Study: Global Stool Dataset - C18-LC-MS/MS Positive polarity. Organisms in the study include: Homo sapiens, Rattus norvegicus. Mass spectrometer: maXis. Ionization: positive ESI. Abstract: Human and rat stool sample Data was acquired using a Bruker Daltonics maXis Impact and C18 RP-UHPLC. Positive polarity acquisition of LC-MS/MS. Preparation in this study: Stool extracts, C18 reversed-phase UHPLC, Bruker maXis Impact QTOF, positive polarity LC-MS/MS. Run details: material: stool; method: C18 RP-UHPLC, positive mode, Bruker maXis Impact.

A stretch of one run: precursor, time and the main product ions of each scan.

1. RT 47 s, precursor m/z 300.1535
101.060 11
107.060 14
108.068 38
112.077 7
126.091 11
129.101 6
135.095 7
136.074 6
138.091 6
144.101 8
146.098 6
151.086 8
154.094 9
159.081 6
164.069 10
166.091 15
169.064 7
169.097 6
180.086 8
182.093 10
183.113 6
185.082 53
185.162 11
186.089 100
187.096 19
194.081 8
204.032 18
209.127 6
214.117 8
218.078 6
219.043 13
221.059 85
222.061 9
223.056 17
282.145 11
300.155 22

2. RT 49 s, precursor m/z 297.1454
110.070 46
120.082 33
122.061 56
127.086 30
130.066 35
132.079 38
136.074 49
138.080 37
146.061 33
148.074 35
149.104 58
150.059 32
151.086 56
152.086 37
153.098 54
165.095 30
166.089 74
168.108 34
177.100 38
178.087 54
179.079 91
180.032 31
190.086 36
195.076 37
195.113 38
196.098 86
197.036 37
207.113 76
214.115 46
233.137 30
241.086 31
251.149 51
253.149 34
279.135 100
280.137 45
295.164 60

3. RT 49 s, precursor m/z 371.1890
120.080 9
123.040 7
129.068 7
129.102 7
130.064 8
141.069 8
145.100 8
146.090 18
147.075 10
164.075 7
174.084 8
180.062 7
182.090 9
195.009 8
196.111 9
200.101 16
206.114 7
210.117 7
212.094 7
216.100 8
224.102 7
225.114 8
236.045 6
242.115 10
251.103 6
252.094 7
260.163 6
268.116 10
280.138 12
311.165 7
352.135 6
353.176 9
354.169 12
355.183 7
369.172 11
371.190 100

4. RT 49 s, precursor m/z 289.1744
101.061 18
103.055 12
108.045 15
110.071 14
120.081 21
126.090 14
131.080 17
136.072 18
139.041 16
143.118 14
144.106 12
152.082 13
155.082 13
156.098 15
160.074 24
166.092 13
167.108 12
169.054 12
173.125 23
176.110 12
186.089 13
188.074 16
189.121 19
191.121 14
196.108 16
199.095 15
216.108 12
219.114 12
229.097 17
230.077 12
230.115 12
242.116 14
244.092 16
270.138 17
272.112 14
289.173 100

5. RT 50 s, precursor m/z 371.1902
110.068 10
111.053 9
120.081 13
129.105 8
130.051 13
130.088 9
146.093 13
152.075 11
162.090 8
178.093 9
180.103 10
182.087 9
185.094 9
187.109 11
192.065 11
198.113 12
200.101 19
208.100 10
210.080 8
212.103 9
225.125 11
226.120 9
227.114 8
229.052 8
236.124 11
242.110 13
245.124 8
253.130 9
255.142 9
268.131 13
292.116 9
353.185 15
355.178 8
369.164 16
369.200 12
371.191 100

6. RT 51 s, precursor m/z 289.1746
98.095 24
100.075 15
101.060 24
102.061 11
107.067 12
108.045 11
111.056 12
123.046 15
123.076 11
128.065 11
130.064 13
130.099 15
135.058 15
143.118 11
146.059 11
160.076 15
173.133 14
178.093 13
189.124 31
190.121 11
191.112 13
196.106 15
201.113 10
203.105 10
210.090 11
216.105 11
217.099 12
226.082 10
229.096 12
240.057 13
240.130 11
242.085 11
242.120 15
246.121 15
287.153 14
289.173 100

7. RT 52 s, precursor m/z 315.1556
101.059 31
110.070 37
112.074 38
126.088 37
128.069 29
129.102 48
136.076 73
140.084 33
149.072 30
156.101 33
161.063 41
164.071 39
167.082 75
173.129 34
178.122 43
185.091 82
187.105 37
195.114 46
196.120 38
197.129 37
203.136 35
208.109 34
209.093 29
213.120 41
214.119 31
215.138 62
225.121 92
252.126 34
268.138 50
286.153 62
297.087 44
297.145 53
297.181 40
298.136 38
313.176 75
315.157 100

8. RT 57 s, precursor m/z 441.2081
110.075 28
114.102 100
121.069 17
130.054 20
136.074 39
144.077 16
176.108 18
180.106 20
197.058 18
197.143 26
213.124 19
214.087 20
215.077 19
226.104 32
227.098 18
230.113 30
237.130 21
241.170 19
243.141 19
253.128 28
267.133 17
273.082 20
277.162 20
282.102 18
286.140 18
292.118 18
303.136 21
308.144 19
314.127 28
325.073 19
423.126 23
423.178 17
424.215 18
425.159 19
439.185 20
441.202 36

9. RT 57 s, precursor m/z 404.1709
105.074 12
110.069 12
114.109 10
129.101 14
136.075 13
138.090 13
150.054 29
157.060 10
158.084 14
161.060 11
164.070 12
165.057 11
168.063 15
170.098 10
183.096 10
184.072 13
187.105 11
188.070 12
201.087 13
215.134 18
217.128 9
220.113 9
227.125 9
286.107 17
299.135 11
304.116 21
318.133 11
329.103 9
342.187 12
378.163 9
384.157 13
384.209 14
386.146 15
402.165 12
402.209 15
404.171 100

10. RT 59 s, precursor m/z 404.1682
101.061 15
126.055 10
129.101 18
130.053 12
131.081 10
143.118 12
148.060 13
150.053 42
151.063 10
157.133 11
162.053 13
162.117 10
172.109 10
173.088 13
182.082 10
183.084 11
187.107 12
188.069 13
201.088 10
203.091 11
203.141 12
212.105 11
225.123 13
226.113 11
230.115 10
247.109 11
256.059 12
286.113 15
287.110 13
287.136 10
304.120 30
319.127 13
385.195 12
402.158 17
402.189 14
404.168 100

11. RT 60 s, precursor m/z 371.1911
96.080 4
110.073 5
120.057 5
130.085 8
136.075 7
146.063 5
146.092 16
166.086 7
167.089 5
168.081 7
180.075 5
180.103 5
181.133 4
192.065 5
194.089 8
196.106 5
198.114 5
199.180 9
200.100 13
216.117 5
222.122 5
223.048 6
225.123 6
226.108 5
241.119 6
242.113 10
244.095 5
250.118 11
253.126 7
267.169 5
308.152 5
353.178 6
354.174 7
355.190 5
369.161 9
371.191 100

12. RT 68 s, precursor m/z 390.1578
110.075 17
120.081 23
129.065 13
129.105 13
132.103 12
136.075 17
138.089 19
142.086 12
143.121 21
150.054 62
152.067 17
159.076 32
167.080 16
169.138 21
180.110 16
186.112 13
187.145 12
195.078 13
197.127 22
207.115 19
217.134 21
230.137 15
231.098 22
243.135 18
246.106 20
286.107 14
304.119 46
309.141 12
329.175 14
344.140 13
347.167 14
372.109 15
388.149 17
388.167 17
388.181 26
390.157 100

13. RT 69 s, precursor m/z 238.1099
118.071 18
120.083 52
122.060 20
124.037 16
125.047 14
133.054 24
136.073 28
136.095 16
137.107 58
138.091 16
139.083 14
140.072 19
147.070 24
148.076 35
149.068 39
149.103 27
149.124 19
150.065 62
151.071 16
160.073 15
162.066 43
164.071 31
176.045 31
176.078 19
177.104 19
178.087 19
179.085 24
188.051 18
192.074 26
192.099 17
200.081 50
218.091 100
219.094 35
221.096 18
236.065 15
236.105 26

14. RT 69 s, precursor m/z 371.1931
107.056 4
108.046 4
130.050 6
130.081 4
143.079 4
143.118 4
146.093 6
147.076 8
148.080 5
152.069 5
162.093 5
166.088 8
178.089 4
185.093 4
187.107 8
192.060 4
198.112 4
200.104 5
207.115 4
216.123 5
222.082 4
222.127 4
225.089 4
226.135 6
242.112 4
250.119 6
259.178 4
262.157 5
268.131 5
274.108 4
286.145 4
324.150 4
353.184 4
369.170 7
369.203 7
371.194 100

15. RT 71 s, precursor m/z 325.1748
101.058 18
103.054 19
110.066 21
117.072 17
120.082 49
125.072 30
126.071 17
129.102 17
135.093 17
136.076 22
148.107 17
155.971 16
161.064 19
163.048 28
165.049 16
165.096 18
166.048 25
166.090 23
177.073 19
178.085 18
180.073 19
181.043 16
194.121 20
205.101 17
206.118 16
210.111 20
225.125 39
227.137 31
252.094 20
265.093 17
279.133 23
282.137 18
305.142 16
323.132 25
323.163 36
325.177 100

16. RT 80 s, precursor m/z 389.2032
102.055 26
128.072 19
129.099 26
132.102 25
140.068 22
150.053 27
154.031 25
155.083 25
159.078 21
164.072 26
164.110 22
166.056 31
167.082 33
172.115 41
173.094 25
184.075 27
187.099 19
189.131 29
195.079 24
199.142 26
217.136 30
228.126 30
229.156 23
231.101 24
243.133 36
258.102 22
259.147 26
269.120 23
290.134 23
299.177 38
325.195 22
341.181 20
353.135 22
387.153 22
387.190 45
389.203 100

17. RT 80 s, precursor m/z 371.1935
110.074 6
113.071 7
120.082 7
124.078 6
129.102 9
136.075 9
140.085 6
144.082 5
146.091 10
148.077 6
150.093 5
154.084 5
164.072 9
166.093 10
168.074 9
185.164 9
187.110 11
190.089 8
192.108 6
199.180 10
200.098 8
206.087 5
208.100 9
216.102 8
216.123 7
225.122 6
254.114 7
270.127 5
271.139 7
273.122 6
283.147 8
311.170 6
352.149 7
353.186 13
369.192 12
371.193 100

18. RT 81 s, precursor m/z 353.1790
107.059 22
116.072 22
120.080 44
121.066 17
122.071 16
125.077 20
129.103 29
136.076 35
156.103 16
157.084 18
166.083 23
168.064 24
168.092 18
177.104 16
181.089 16
182.078 16
196.092 27
207.112 19
208.094 27
208.141 16
209.104 17
211.113 24
216.076 15
217.081 26
221.095 17
222.126 17
235.109 18
236.130 17
253.124 20
254.100 16
285.031 18
308.195 16
309.165 17
337.172 24
351.173 28
353.180 100

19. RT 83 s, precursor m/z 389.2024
102.055 28
116.070 24
129.102 34
132.102 31
136.077 29
138.053 22
141.065 21
142.085 21
150.057 24
152.072 21
159.080 21
167.080 41
168.067 22
172.114 41
180.101 23
186.079 21
187.071 32
195.079 24
197.130 28
200.106 26
203.141 26
213.084 30
217.137 38
226.118 25
231.100 52
242.133 29
244.115 23
297.120 21
299.164 27
302.096 24
303.161 24
352.145 31
374.149 27
387.179 35
387.214 32
389.203 100

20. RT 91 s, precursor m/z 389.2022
102.053 23
114.065 19
120.079 21
128.072 18
129.102 33
132.107 26
150.058 20
152.070 24
154.056 21
156.078 20
156.101 18
159.090 30
159.109 20
163.063 25
166.046 23
166.090 18
167.075 26
171.154 19
173.090 23
184.111 21
190.090 19
197.106 21
198.124 19
201.121 20
211.075 19
212.104 18
214.094 22
217.132 42
253.123 18
253.149 21
258.128 20
268.128 19
272.118 20
299.172 29
387.161 19
389.204 100

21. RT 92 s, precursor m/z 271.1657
105.066 12
108.082 17
110.071 16
111.053 15
123.043 14
126.090 20
129.105 29
136.076 33
140.106 11
147.072 19
154.088 21
156.066 10
162.089 14
164.999 28
172.081 12
174.998 18
177.006 11
182.087 14
195.103 18
205.986 10
206.079 11
207.117 14
209.110 12
212.039 12
228.146 11
229.091 25
231.086 12
234.085 13
234.119 17
235.120 12
243.012 13
251.155 14
252.128 11
255.067 13
269.151 19
271.165 100

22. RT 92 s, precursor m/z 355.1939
116.075 17
119.047 13
120.082 14
121.062 13
123.047 14
137.082 14
138.058 20
146.061 13
148.076 14
156.073 15
159.073 15
161.071 14
163.079 15
165.060 17
166.087 18
169.071 16
177.061 19
183.087 13
188.074 15
192.073 14
208.134 17
210.125 17
211.089 13
221.042 18
228.104 23
236.128 23
238.119 14
240.125 17
254.119 14
260.123 15
295.179 14
308.109 14
318.135 15
353.169 18
353.213 24
355.197 100

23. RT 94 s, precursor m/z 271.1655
94.063 16
112.074 15
113.075 21
119.050 17
120.080 26
121.085 15
123.046 14
124.047 19
129.104 35
133.070 16
136.075 25
144.104 14
150.094 22
152.075 27
153.075 14
154.088 19
158.099 20
164.999 22
167.082 15
183.966 14
185.106 18
196.054 14
196.107 14
201.128 15
225.071 17
225.128 14
226.112 15
229.097 17
234.122 35
242.197 18
252.135 16
253.157 18
254.141 17
269.126 19
269.155 34
271.164 100

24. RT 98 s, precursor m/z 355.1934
110.075 20
119.050 19
123.041 20
136.038 20
136.076 37
138.058 20
138.970 19
139.039 20
143.071 22
147.049 21
162.055 20
164.107 20
166.088 21
176.072 36
180.106 19
190.086 19
195.117 19
198.122 24
206.087 21
207.117 19
208.137 26
211.114 19
218.119 28
220.118 21
227.106 20
227.140 25
236.130 88
237.124 36
250.149 20
257.127 20
279.149 22
280.121 22
336.149 19
340.159 21
353.169 25
355.196 100

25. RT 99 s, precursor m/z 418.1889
120.082 24
124.041 17
130.089 19
132.081 18
136.078 22
143.121 24
144.119 20
159.090 20
164.072 58
176.098 18
187.106 18
188.074 20
194.984 19
195.084 19
199.074 27
202.085 18
203.150 18
211.144 18
214.108 19
215.100 23
226.115 18
229.157 17
242.112 18
245.120 20
254.147 19
258.157 26
271.127 22
272.112 19
273.129 18
282.073 22
295.144 18
303.123 19
318.132 40
366.213 18
416.195 23
418.186 100

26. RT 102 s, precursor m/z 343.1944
126.067 11
129.102 35
131.090 12
136.074 16
140.101 11
146.091 13
147.098 12
164.076 12
165.041 15
166.053 16
175.086 11
178.084 16
179.090 12
180.139 11
184.094 21
185.088 19
187.113 12
189.059 11
194.081 13
196.057 12
196.109 12
197.102 19
198.117 11
201.022 12
206.079 11
208.101 23
213.088 13
220.142 16
222.112 12
226.106 13
229.119 16
240.119 19
244.133 13
256.132 11
341.185 56
343.196 100

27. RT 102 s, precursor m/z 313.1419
107.051 25
108.046 30
120.082 30
121.087 24
140.107 26
146.095 30
153.062 24
154.085 24
160.039 26
162.095 46
164.110 37
165.063 29
166.094 30
168.072 29
174.092 32
176.071 24
180.029 41
180.102 45
181.056 24
185.083 27
192.102 60
202.085 24
208.096 100
213.125 25
216.100 51
217.095 38
218.084 39
221.128 37
232.099 28
236.093 34
260.095 73
278.099 25
280.115 31
285.138 31
295.171 27
296.128 35

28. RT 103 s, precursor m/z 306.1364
91.054 29
110.071 42
130.065 28
132.060 27
135.085 27
136.074 30
137.061 29
142.081 36
145.101 30
146.059 29
152.074 33
153.058 27
160.076 30
163.093 29
174.101 27
176.079 28
177.061 31
180.105 29
185.064 29
188.070 100
189.049 28
201.059 45
204.066 32
206.082 50
207.078 41
215.088 52
217.087 42
230.091 31
240.099 30
244.055 32
246.119 29
260.128 28
288.128 29
304.118 50
304.162 46
306.134 68

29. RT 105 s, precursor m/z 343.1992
98.059 21
111.060 25
116.074 20
119.048 25
129.100 21
134.060 19
140.023 32
147.101 19
149.075 20
152.065 37
153.062 31
155.019 21
155.118 19
158.096 19
164.070 19
169.097 23
175.072 21
176.101 23
182.122 29
183.115 20
193.104 23
195.108 20
196.102 27
197.103 40
198.111 29
199.115 21
199.181 23
207.055 27
210.122 34
214.088 21
225.133 22
284.157 28
297.094 20
306.150 21
341.181 57
343.196 100

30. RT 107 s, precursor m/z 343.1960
116.071 50
118.066 28
120.083 28
129.103 27
140.074 30
141.072 41
141.104 27
146.094 65
147.094 28
151.063 25
155.017 40
155.084 33
166.091 33
178.089 28
183.074 32
192.107 28
196.107 25
197.025 38
198.105 42
201.076 26
205.096 27
209.159 33
210.070 30
218.081 25
226.118 26
226.992 46
238.106 31
240.120 34
241.085 26
281.101 31
295.167 27
297.117 34
301.166 31
325.142 35
341.186 72
343.198 100

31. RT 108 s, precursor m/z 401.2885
101.059 46
110.061 20
112.091 29
123.043 18
140.082 18
144.100 19
150.055 100
151.063 24
152.072 21
156.085 18
157.135 18
164.071 33
173.091 18
175.122 21
183.152 37
187.108 39
211.123 21
214.119 19
225.170 33
229.155 35
236.094 21
256.070 34
268.097 21
270.088 21
271.178 21
284.128 19
286.108 44
303.130 18
304.118 56
337.122 20
367.126 19
368.121 20
384.266 23
385.152 19
399.209 31
401.287 63

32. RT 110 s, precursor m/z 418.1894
110.077 17
120.081 18
129.105 14
144.083 18
148.076 11
157.096 14
162.057 14
164.074 64
166.087 13
180.104 18
187.097 14
188.077 12
201.103 13
201.122 11
214.107 23
229.156 16
230.154 13
240.128 11
244.132 18
246.083 12
247.117 13
249.151 12
274.144 13
278.104 16
318.135 39
319.163 17
335.172 12
338.146 12
347.115 12
358.132 12
372.175 13
373.102 13
400.152 12
403.178 13
416.191 15
418.189 100

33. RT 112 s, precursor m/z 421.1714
120.083 40
123.067 30
136.075 40
137.065 33
148.060 32
155.079 26
159.074 32
164.069 43
166.089 25
168.064 26
181.050 24
186.105 27
190.053 33
217.094 36
232.092 33
276.106 33
276.139 25
285.112 24
302.135 29
307.127 22
313.116 25
314.112 24
315.103 29
319.142 32
321.146 24
337.187 31
339.196 27
375.219 26
376.221 25
402.141 30
404.202 31
418.194 34
419.140 26
419.189 49
419.238 29
421.165 100

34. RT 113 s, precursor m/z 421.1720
120.080 18
129.067 21
136.075 26
139.037 19
159.091 16
163.033 18
183.099 15
189.102 18
195.148 19
197.128 15
214.024 14
214.111 25
224.070 19
226.109 16
228.101 25
230.109 18
245.111 16
246.077 16
255.108 20
275.138 16
277.115 18
278.111 22
281.091 16
300.124 15
312.124 20
313.206 14
317.111 16
335.170 16
358.234 15
378.206 20
402.165 17
404.139 15
418.192 36
418.255 15
419.194 41
421.175 100

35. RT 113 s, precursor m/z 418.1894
106.070 9
112.053 14
130.089 10
139.040 10
141.113 10
143.119 11
146.060 11
155.074 9
156.077 10
157.133 10
164.071 35
165.056 13
165.076 11
171.113 18
173.063 10
173.128 10
181.051 10
184.109 11
187.105 18
190.068 10
198.084 9
201.124 10
204.108 13
226.111 14
256.095 10
256.130 10
258.078 9
263.131 9
270.073 10
290.104 11
304.132 11
318.132 37
319.157 14
360.175 12
403.186 10
418.187 100

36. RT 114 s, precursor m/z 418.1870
95.067 11
129.103 16
143.121 14
151.082 10
162.094 13
164.071 53
165.069 10
169.096 10
171.077 10
180.065 17
180.107 10
185.163 14
186.120 10
198.083 12
199.081 13
200.136 10
201.118 12
208.094 12
215.094 11
237.135 10
251.122 12
255.104 11
258.148 13
264.128 10
278.111 12
294.042 10
300.127 23
318.133 18
319.134 11
319.162 14
323.131 10
374.220 10
400.151 11
403.162 10
416.192 15
418.187 100

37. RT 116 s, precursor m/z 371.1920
112.976 16
129.102 27
136.076 26
146.067 19
150.094 23
152.077 17
164.077 19
164.104 20
165.071 15
166.079 15
169.081 16
176.102 14
178.101 16
181.086 14
190.092 16
194.076 23
196.106 18
200.101 14
208.097 33
218.116 14
223.103 15
229.155 15
236.084 15
236.122 14
242.090 17
254.115 15
271.130 23
274.141 17
285.154 15
297.124 15
313.093 15
315.187 16
342.124 15
353.183 14
369.209 38
371.197 100

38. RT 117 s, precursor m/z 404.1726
101.062 10
104.047 3
106.067 3
129.105 6
130.049 5
132.043 3
136.078 4
150.057 45
151.062 8
157.135 5
164.069 6
173.130 5
184.042 4
188.070 4
194.076 3
196.068 4
199.041 3
200.142 4
202.105 3
208.097 5
213.128 4
237.130 4
255.141 3
256.060 6
257.074 7
261.063 3
268.099 5
282.121 3
286.110 16
304.120 26
313.116 3
359.170 4
402.166 4
402.196 5
402.210 3
404.173 100

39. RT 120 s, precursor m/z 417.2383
101.060 27
129.059 20
129.101 24
141.052 20
147.074 20
155.072 21
157.138 44
159.080 19
164.070 100
186.087 20
187.107 19
201.119 26
204.103 32
212.271 30
214.175 23
216.130 24
217.102 19
228.135 20
229.097 30
229.148 19
230.136 27
231.103 22
232.126 20
233.110 20
256.126 57
257.116 21
269.083 19
270.076 19
284.108 23
300.127 21
302.144 20
318.136 68
358.172 24
397.172 21
400.143 20
415.200 27

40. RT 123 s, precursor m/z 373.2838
110.074 24
126.064 15
126.093 17
129.104 100
130.049 27
130.088 19
132.076 16
133.061 19
137.083 17
138.059 17
140.070 18
146.068 20
150.052 23
153.002 22
155.089 16
157.134 16
164.111 29
171.008 27
174.112 21
195.116 17
196.104 26
197.163 22
200.105 25
212.102 19
213.131 21
214.998 17
215.096 19
242.183 21
269.087 21
274.150 26
283.139 24
286.114 24
353.200 18
354.169 17
371.125 16
371.195 42
